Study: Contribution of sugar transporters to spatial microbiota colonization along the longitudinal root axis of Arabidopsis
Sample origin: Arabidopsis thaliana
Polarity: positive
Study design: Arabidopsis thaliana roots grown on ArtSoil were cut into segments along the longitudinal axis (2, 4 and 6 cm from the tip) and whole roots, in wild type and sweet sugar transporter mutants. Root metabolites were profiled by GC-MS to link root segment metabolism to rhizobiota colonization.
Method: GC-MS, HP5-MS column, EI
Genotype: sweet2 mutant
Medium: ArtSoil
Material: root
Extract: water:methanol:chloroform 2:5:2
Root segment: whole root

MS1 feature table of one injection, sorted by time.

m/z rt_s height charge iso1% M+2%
333.1 919 6.3e3 - - -
292.1 919 5.3e3 - - -
334.1 919 2.6e3 - - -
293.1 919 2.2e3 - - -
319.1 920 5.9e3 1 35 20
117.0 920 8.0e3 - - -
157.0 920 4.7e3 - - -
143.0 920 3.8e3 - - -
203.1 920 3.8e3 - - -
271.1 920 3.5e3 - - -
244.1 920 2.6e3 - - -
170.0 920 2.6e3 - - -
331.1 920 2.4e3 - - -
306.1 920 2.1e3 - - -
103.0 920 1.4e4 1 14 -
129.0 920 1.3e4 - - -
189.0 920 1.1e4 - - -
361.2 920 1.0e4 1 30 17
305.1 920 5.3e3 - - -
169.0 920 4.9e3 - - -
243.1 920 4.7e3 - - -
231.0 920 4.5e3 - - -
221.1 920 3.7e3 - - -
332.1 920 3.4e3 - - -
345.1 920 2.6e3 1 34 -
229.0 920 2.3e3 - - -
190.0 920 3.6e3 - - -
435.2 920 2.9e3 - - -
291.1 923 4.7e3 - - -
201.0 923 2.7e3 - - -
247.1 923 2.5e3 - - -
293.2 926 9.0e3 1 30 11
211.0 928 2.3e3 1 21 -
447.2 929 2.7e3 - - -
332.1 929 4.9e3 - - -
190.1 929 4.2e3 - - -
197.0 929 2.2e3 - - -
135.0 930 3.1e3 - - -
117.0 931 1.7e4 - - -
101.0 931 4.5e3 - - -
